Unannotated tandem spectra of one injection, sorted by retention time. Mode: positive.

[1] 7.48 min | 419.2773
<peaks>
127.036: 15
183.110: 13
185.082: 14
199.097: 12
290.011: 12
293.137: 16
311.179: 14
323.209: 14
340.202: 13
419.275: 100
</peaks>

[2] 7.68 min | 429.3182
<peaks>
114.972: 8
119.084: 9
129.054: 9
142.034: 9
156.079: 8
184.074: 8
202.093: 7
350.286: 8
426.335: 8
429.318: 100
</peaks>

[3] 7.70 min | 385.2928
<peaks>
67.035: 10
130.057: 8
165.168: 11
217.268: 9
237.108: 10
264.264: 10
324.328: 12
359.233: 9
378.338: 9
385.291: 100
</peaks>

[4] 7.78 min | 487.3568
<peaks>
97.066: 12
109.100: 10
149.135: 11
153.975: 11
202.118: 11
243.163: 13
285.906: 13
330.099: 11
355.216: 13
487.355: 100
</peaks>

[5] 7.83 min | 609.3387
<peaks>
136.122: 11
174.071: 11
193.123: 11
316.161: 11
321.240: 11
391.905: 10
415.191: 9
467.421: 10
528.652: 10
609.339: 100
</peaks>

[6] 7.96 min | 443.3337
<peaks>
85.039: 10
107.052: 10
124.118: 11
153.052: 12
237.168: 12
263.261: 11
283.266: 10
340.330: 12
425.346: 9
443.331: 100
</peaks>

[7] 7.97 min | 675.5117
<peaks>
81.074: 16
247.235: 17
264.277: 15
265.258: 21
321.237: 100
376.250: 23
377.260: 54
577.519: 26
578.532: 19
615.381: 15
</peaks>

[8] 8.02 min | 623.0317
<peaks>
184.071: 26
267.187: 23
377.263: 27
455.979: 23
457.984: 23
477.985: 39
540.009: 44
541.017: 23
558.021: 20
623.035: 100
</peaks>

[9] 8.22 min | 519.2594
<peaks>
98.105: 10
190.162: 10
246.083: 10
249.110: 10
251.046: 13
284.918: 11
297.242: 10
307.106: 21
363.169: 16
519.258: 100
</peaks>

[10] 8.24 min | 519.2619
<peaks>
82.946: 13
99.990: 14
184.071: 13
205.122: 14
251.052: 13
307.123: 12
336.275: 14
363.171: 23
444.212: 13
519.261: 100
</peaks>

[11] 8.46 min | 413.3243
<peaks>
95.048: 13
102.092: 18
131.103: 17
135.059: 13
135.080: 13
165.104: 14
252.264: 15
327.084: 13
356.280: 13
413.323: 100
</peaks>

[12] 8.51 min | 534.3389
<peaks>
177.086: 12
231.179: 8
262.162: 8
330.161: 10
335.229: 17
360.205: 8
422.211: 31
475.297: 10
478.288: 9
534.339: 100
</peaks>

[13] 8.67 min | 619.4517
<peaks>
108.087: 72
115.078: 50
117.091: 81
137.106: 100
175.132: 45
264.265: 75
341.067: 70
478.354: 39
540.005: 65
604.591: 56
</peaks>

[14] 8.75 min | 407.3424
<peaks>
86.886: 11
96.080: 11
107.087: 9
121.063: 11
121.103: 11
147.139: 10
184.074: 21
264.269: 23
392.271: 12
407.342: 100
</peaks>

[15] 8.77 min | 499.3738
<peaks>
162.128: 26
163.112: 24
190.125: 21
206.114: 15
208.131: 31
209.127: 13
236.127: 100
237.130: 51
252.126: 20
254.142: 20
</peaks>

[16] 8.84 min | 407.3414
<peaks>
98.981: 6
107.085: 6
111.084: 7
120.081: 9
125.000: 7
159.874: 7
170.992: 6
182.082: 10
184.078: 23
407.344: 100
</peaks>

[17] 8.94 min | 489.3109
<peaks>
132.043: 12
177.160: 13
204.104: 12
207.197: 12
345.269: 13
360.149: 13
376.295: 13
380.207: 13
415.268: 12
489.313: 100
</peaks>

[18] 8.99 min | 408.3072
<peaks>
81.019: 76
102.090: 67
125.021: 59
178.141: 65
184.075: 100
185.081: 72
195.087: 72
206.151: 59
264.267: 87
349.292: 66
</peaks>

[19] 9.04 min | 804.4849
<peaks>
140.067: 8
146.981: 7
184.073: 100
185.077: 9
445.296: 15
625.518: 14
661.613: 8
733.564: 9
749.517: 10
804.480: 19
</peaks>

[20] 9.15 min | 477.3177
<peaks>
155.085: 15
159.085: 13
219.209: 13
291.077: 54
347.143: 63
348.144: 18
365.194: 16
403.202: 100
404.206: 41
477.319: 25
</peaks>

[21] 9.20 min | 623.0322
<peaks>
264.272: 64
265.275: 26
282.284: 20
324.139: 19
381.295: 19
477.983: 22
540.012: 28
604.608: 42
621.359: 20
623.033: 100
</peaks>

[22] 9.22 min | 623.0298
<peaks>
264.268: 70
282.280: 62
387.322: 25
409.271: 31
521.403: 43
604.601: 87
606.608: 26
620.364: 25
621.479: 27
623.032: 100
</peaks>

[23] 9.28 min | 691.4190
<peaks>
220.173: 11
279.122: 9
445.176: 9
446.193: 11
549.486: 13
551.503: 21
552.503: 15
577.520: 12
689.501: 11
691.418: 100
</peaks>

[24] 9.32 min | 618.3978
<peaks>
111.083: 36
136.112: 40
211.094: 64
264.266: 100
279.153: 51
294.135: 44
335.220: 45
475.994: 42
540.007: 91
558.013: 61
</peaks>

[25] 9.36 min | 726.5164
<peaks>
117.092: 10
175.133: 8
184.077: 10
186.123: 10
311.116: 8
589.555: 11
664.439: 8
685.434: 100
686.437: 29
687.444: 14
</peaks>

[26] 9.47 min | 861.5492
<peaks>
415.174: 99
416.178: 32
471.235: 100
472.243: 33
527.302: 99
528.303: 47
563.229: 72
581.230: 33
637.294: 40
638.301: 40
</peaks>

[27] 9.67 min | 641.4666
<peaks>
216.137: 25
234.148: 32
260.129: 23
262.146: 24
264.267: 19
278.138: 31
280.156: 100
298.167: 33
477.316: 49
478.321: 20
</peaks>

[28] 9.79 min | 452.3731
<peaks>
136.114: 13
150.093: 13
164.108: 12
182.119: 7
189.014: 23
210.114: 9
228.123: 7
301.140: 28
413.266: 100
414.269: 16
</peaks>

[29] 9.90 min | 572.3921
<peaks>
177.088: 40
195.065: 28
202.124: 23
247.102: 35
400.244: 39
460.270: 51
461.299: 54
462.296: 25
512.370: 24
572.387: 100
</peaks>

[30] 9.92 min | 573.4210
<peaks>
165.055: 24
202.119: 20
221.043: 24
237.109: 25
239.055: 22
247.106: 41
248.090: 24
266.138: 20
461.295: 39
573.420: 100
</peaks>

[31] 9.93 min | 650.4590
<peaks>
115.075: 27
157.121: 24
206.142: 25
260.164: 28
264.270: 53
282.274: 47
630.615: 41
647.419: 68
648.427: 32
650.461: 100
</peaks>

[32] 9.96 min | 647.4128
<peaks>
235.133: 58
263.127: 34
264.268: 53
265.268: 26
281.141: 28
282.281: 26
538.338: 21
587.390: 43
645.481: 21
647.414: 100
</peaks>

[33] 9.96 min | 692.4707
<peaks>
239.232: 17
264.262: 17
520.334: 16
551.505: 53
610.464: 16
611.478: 19
632.443: 45
633.456: 33
689.504: 52
692.467: 100
</peaks>

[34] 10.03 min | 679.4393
<peaks>
156.141: 23
193.087: 31
239.092: 50
477.329: 20
567.321: 20
577.450: 24
579.515: 21
619.436: 33
677.415: 79
679.438: 100
</peaks>

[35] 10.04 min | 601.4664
<peaks>
107.089: 13
118.096: 13
123.117: 14
178.045: 11
191.142: 14
237.115: 14
304.237: 13
398.329: 12
599.470: 11
601.466: 100
</peaks>

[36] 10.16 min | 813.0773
<peaks>
117.093: 34
175.134: 61
184.073: 100
186.124: 45
215.141: 56
216.153: 34
233.176: 38
273.187: 37
635.616: 36
796.654: 47
</peaks>

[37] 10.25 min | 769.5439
<peaks>
184.076: 46
195.001: 60
316.155: 57
334.167: 100
335.167: 28
352.180: 33
408.245: 27
421.247: 39
521.382: 35
602.551: 32
</peaks>

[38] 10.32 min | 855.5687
<peaks>
305.979: 27
361.149: 17
378.190: 16
415.218: 17
416.226: 20
433.234: 19
791.587: 24
851.564: 23
852.543: 32
855.566: 100
</peaks>

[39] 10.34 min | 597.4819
<peaks>
190.126: 20
192.137: 21
236.128: 39
262.107: 43
264.124: 100
265.128: 29
282.131: 27
376.172: 19
377.185: 24
488.300: 58
</peaks>

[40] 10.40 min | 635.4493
<peaks>
264.272: 18
282.281: 39
363.173: 16
410.176: 16
505.309: 19
521.300: 30
522.324: 14
523.327: 16
633.437: 78
635.453: 100
</peaks>

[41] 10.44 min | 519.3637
<peaks>
103.057: 11
133.105: 13
251.062: 16
363.171: 20
407.241: 33
408.235: 21
517.268: 11
517.329: 19
517.384: 24
519.365: 100
</peaks>

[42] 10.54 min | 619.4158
<peaks>
264.269: 30
300.293: 14
507.288: 15
508.298: 16
538.435: 20
559.525: 18
560.511: 26
579.360: 15
616.575: 14
619.417: 100
</peaks>

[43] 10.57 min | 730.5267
<peaks>
87.045: 16
184.073: 100
288.194: 15
379.205: 17
462.004: 11
589.517: 21
591.529: 17
727.529: 12
728.506: 13
730.520: 66
</peaks>

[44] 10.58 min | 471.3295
<peaks>
129.068: 14
130.059: 15
189.035: 15
229.038: 14
323.209: 18
369.096: 14
429.324: 12
468.419: 15
469.326: 17
471.329: 100
</peaks>

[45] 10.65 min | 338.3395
<peaks>
93.070: 72
100.078: 100
114.908: 70
116.111: 86
123.117: 76
168.036: 96
193.034: 93
198.220: 77
214.085: 86
237.147: 92
</peaks>

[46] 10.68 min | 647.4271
<peaks>
77.041: 13
250.251: 13
262.251: 35
264.268: 100
266.279: 13
282.279: 39
335.229: 14
591.359: 16
645.470: 12
647.425: 35
</peaks>

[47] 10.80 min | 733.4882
<peaks>
157.124: 51
184.074: 100
215.159: 29
235.159: 20
589.518: 20
591.529: 44
592.536: 19
675.480: 21
730.531: 22
733.485: 39
</peaks>

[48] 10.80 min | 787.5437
<peaks>
184.073: 100
235.140: 15
496.314: 13
605.557: 20
689.659: 20
705.531: 14
742.432: 13
769.386: 13
785.515: 24
787.546: 33
</peaks>

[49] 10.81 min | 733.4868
<peaks>
157.122: 16
178.948: 13
184.072: 100
206.138: 13
369.229: 12
591.530: 16
592.535: 22
616.499: 10
730.510: 14
733.494: 22
</peaks>

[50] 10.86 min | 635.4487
<peaks>
264.268: 40
265.274: 11
282.279: 13
282.314: 7
521.303: 23
523.321: 28
524.326: 15
633.436: 44
633.503: 9
635.447: 100
</peaks>

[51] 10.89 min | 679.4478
<peaks>
335.205: 16
493.250: 41
495.261: 17
549.314: 54
550.324: 29
551.332: 32
605.370: 100
606.380: 28
661.434: 41
677.400: 61
</peaks>

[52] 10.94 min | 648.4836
<peaks>
190.123: 33
245.114: 29
264.267: 100
265.276: 45
286.146: 61
304.154: 73
322.162: 59
378.226: 39
434.298: 37
648.484: 41
</peaks>

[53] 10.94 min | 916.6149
<peaks>
259.172: 18
303.707: 14
332.180: 14
358.167: 15
415.220: 15
856.610: 24
912.655: 17
912.717: 17
914.624: 21
916.619: 100
</peaks>

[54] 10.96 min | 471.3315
<peaks>
160.115: 15
191.177: 13
200.876: 14
204.106: 13
258.765: 14
282.287: 13
289.263: 13
371.149: 13
469.387: 14
471.330: 100
</peaks>

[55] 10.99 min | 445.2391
<peaks>
217.042: 12
251.059: 11
341.204: 12
399.229: 14
400.240: 12
401.382: 18
443.136: 15
443.333: 18
443.421: 11
445.236: 100
</peaks>

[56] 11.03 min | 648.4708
<peaks>
193.052: 34
211.060: 46
229.072: 72
264.268: 100
265.273: 27
282.277: 59
286.141: 34
475.306: 30
535.321: 26
587.428: 37
</peaks>

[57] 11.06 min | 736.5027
<peaks>
184.074: 91
185.073: 39
193.085: 27
237.075: 34
239.092: 100
255.085: 24
308.147: 41
733.491: 33
734.490: 49
736.505: 74
</peaks>

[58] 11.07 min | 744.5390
<peaks>
184.072: 11
572.482: 7
605.544: 9
619.527: 8
632.405: 9
699.407: 7
700.416: 8
701.438: 10
742.520: 16
744.539: 100
</peaks>

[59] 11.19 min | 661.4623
<peaks>
67.976: 15
109.064: 18
280.779: 16
297.198: 16
308.153: 17
477.323: 23
550.335: 23
657.539: 16
659.493: 19
661.458: 100
</peaks>

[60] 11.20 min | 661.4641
<peaks>
111.115: 17
152.075: 17
264.270: 30
477.312: 23
479.325: 25
549.333: 37
603.451: 18
658.500: 29
659.500: 16
661.463: 100
</peaks>

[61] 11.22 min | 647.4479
<peaks>
211.059: 28
213.076: 36
262.249: 14
264.268: 73
265.270: 33
282.278: 17
535.323: 45
587.427: 35
589.437: 23
647.446: 100
</peaks>

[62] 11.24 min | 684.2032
<peaks>
225.043: 29
239.096: 48
299.062: 35
355.070: 67
359.029: 70
360.030: 37
361.026: 28
429.089: 100
430.093: 22
431.083: 19
</peaks>

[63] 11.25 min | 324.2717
<peaks>
99.016: 15
112.024: 11
114.017: 7
135.006: 6
188.066: 9
206.108: 9
283.324: 7
294.917: 7
315.698: 7
324.272: 100
</peaks>

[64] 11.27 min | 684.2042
<peaks>
221.083: 28
239.096: 48
285.009: 32
341.019: 27
355.070: 57
359.029: 100
360.026: 30
361.027: 36
429.089: 54
431.087: 27
</peaks>

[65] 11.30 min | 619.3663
<peaks>
212.235: 20
237.108: 21
262.250: 28
264.268: 50
280.269: 25
385.970: 38
415.980: 20
540.006: 22
616.579: 78
619.367: 100
</peaks>

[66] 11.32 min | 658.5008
<peaks>
225.076: 36
432.234: 20
433.241: 18
544.360: 26
546.375: 26
547.378: 13
589.534: 15
655.482: 18
656.486: 100
658.501: 88
</peaks>

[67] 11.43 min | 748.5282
<peaks>
251.093: 20
666.530: 27
667.539: 19
668.568: 20
688.510: 50
689.511: 36
702.400: 19
744.533: 38
745.544: 36
748.527: 100
</peaks>

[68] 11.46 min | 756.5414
<peaks>
91.911: 23
120.081: 21
146.986: 27
184.073: 90
320.157: 25
573.480: 27
613.522: 28
711.515: 21
753.566: 26
756.543: 100
</peaks>

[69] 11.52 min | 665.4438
<peaks>
228.094: 24
252.273: 18
265.267: 20
495.259: 19
496.263: 17
551.343: 20
662.468: 24
662.606: 18
663.474: 100
663.531: 18
</peaks>

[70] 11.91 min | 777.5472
<peaks>
87.044: 15
184.071: 16
247.053: 15
391.284: 21
397.227: 16
661.619: 18
683.614: 21
774.617: 19
775.540: 48
777.547: 100
</peaks>

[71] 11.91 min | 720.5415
<peaks>
117.092: 31
278.141: 29
291.227: 28
452.296: 42
452.328: 23
453.303: 23
578.516: 27
609.416: 24
717.548: 39
720.533: 100
</peaks>

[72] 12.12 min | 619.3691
<peaks>
155.112: 19
262.252: 17
274.928: 21
282.288: 19
413.973: 20
573.350: 27
574.358: 22
616.503: 18
617.568: 28
619.367: 100
</peaks>

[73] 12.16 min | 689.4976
<peaks>
183.067: 13
279.173: 15
353.185: 13
454.363: 15
465.241: 14
577.367: 32
670.493: 13
686.430: 17
686.471: 19
689.496: 100
</peaks>

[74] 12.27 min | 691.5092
<peaks>
87.044: 7
243.281: 8
467.260: 8
538.590: 11
551.523: 7
577.368: 21
579.382: 15
688.671: 13
689.494: 86
691.510: 100
</peaks>

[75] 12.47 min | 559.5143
<peaks>
90.978: 23
184.892: 24
211.089: 24
301.296: 25
457.277: 35
493.218: 25
515.321: 100
516.313: 27
555.965: 25
559.517: 67
</peaks>

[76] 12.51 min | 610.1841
<peaks>
167.056: 29
221.084: 31
239.093: 42
240.099: 37
285.012: 35
299.061: 60
299.113: 29
344.979: 34
355.069: 100
356.069: 50
</peaks>

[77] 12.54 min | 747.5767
<peaks>
127.972: 17
286.175: 15
314.269: 15
561.501: 24
605.556: 18
633.429: 15
635.445: 23
745.553: 93
745.611: 20
747.569: 100
</peaks>

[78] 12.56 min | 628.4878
<peaks>
116.072: 9
121.103: 9
140.076: 8
236.908: 7
560.500: 100
561.502: 68
561.588: 12
562.511: 17
577.487: 7
625.400: 8
</peaks>

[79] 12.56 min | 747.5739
<peaks>
90.978: 7
176.125: 7
291.227: 8
560.503: 14
634.500: 8
635.450: 8
680.562: 8
745.558: 10
745.734: 8
747.571: 100
</peaks>

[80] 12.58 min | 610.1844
<peaks>
167.055: 20
221.086: 27
239.094: 44
285.007: 48
299.063: 44
355.069: 100
356.069: 39
357.068: 29
415.036: 14
419.001: 19
</peaks>

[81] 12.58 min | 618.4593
<peaks>
80.946: 14
212.200: 9
247.203: 9
359.131: 10
392.204: 9
539.999: 11
560.499: 100
561.505: 29
574.357: 14
615.575: 11
</peaks>

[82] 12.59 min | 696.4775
<peaks>
87.046: 36
341.196: 14
538.587: 15
560.500: 100
560.549: 15
561.502: 29
577.520: 17
599.494: 20
693.448: 13
694.629: 19
</peaks>

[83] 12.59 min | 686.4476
<peaks>
173.033: 16
183.212: 17
287.188: 15
446.343: 19
560.497: 100
561.499: 30
577.370: 18
619.523: 22
683.538: 18
684.576: 21
</peaks>

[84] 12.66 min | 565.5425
<peaks>
218.999: 9
264.267: 100
265.270: 24
270.953: 8
282.277: 26
283.279: 13
284.291: 12
310.313: 11
562.394: 9
563.326: 10
</peaks>

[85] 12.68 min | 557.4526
<peaks>
101.071: 59
133.084: 100
283.176: 66
287.002: 62
301.220: 70
515.314: 82
527.683: 67
531.351: 60
554.359: 69
554.579: 79
</peaks>

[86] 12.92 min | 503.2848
<peaks>
175.069: 13
227.078: 14
242.262: 12
353.227: 13
364.323: 14
399.229: 17
421.208: 13
457.277: 27
458.291: 16
503.282: 100
</peaks>

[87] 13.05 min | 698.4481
<peaks>
183.099: 49
200.122: 52
203.123: 48
258.165: 55
316.200: 45
319.229: 45
560.510: 50
577.506: 43
664.453: 47
695.632: 100
</peaks>

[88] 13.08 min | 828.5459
<peaks>
124.086: 25
150.069: 12
165.113: 33
165.148: 13
166.098: 100
167.097: 17
168.114: 15
368.989: 13
685.439: 21
701.408: 14
</peaks>

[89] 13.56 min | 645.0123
<peaks>
133.050: 76
246.988: 80
409.049: 86
476.112: 85
479.907: 78
507.989: 100
511.274: 86
540.417: 81
592.793: 81
645.012: 87
</peaks>

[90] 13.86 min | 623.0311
<peaks>
393.972: 19
413.979: 18
415.981: 20
455.986: 23
475.987: 42
477.986: 33
494.002: 16
540.005: 63
558.013: 39
623.029: 100
</peaks>

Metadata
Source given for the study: Homo sapiens
Acquired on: maXis
Preparation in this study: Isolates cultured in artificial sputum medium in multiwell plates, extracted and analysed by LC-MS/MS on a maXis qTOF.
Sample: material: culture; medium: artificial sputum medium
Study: CF Strains ASM Media
Repository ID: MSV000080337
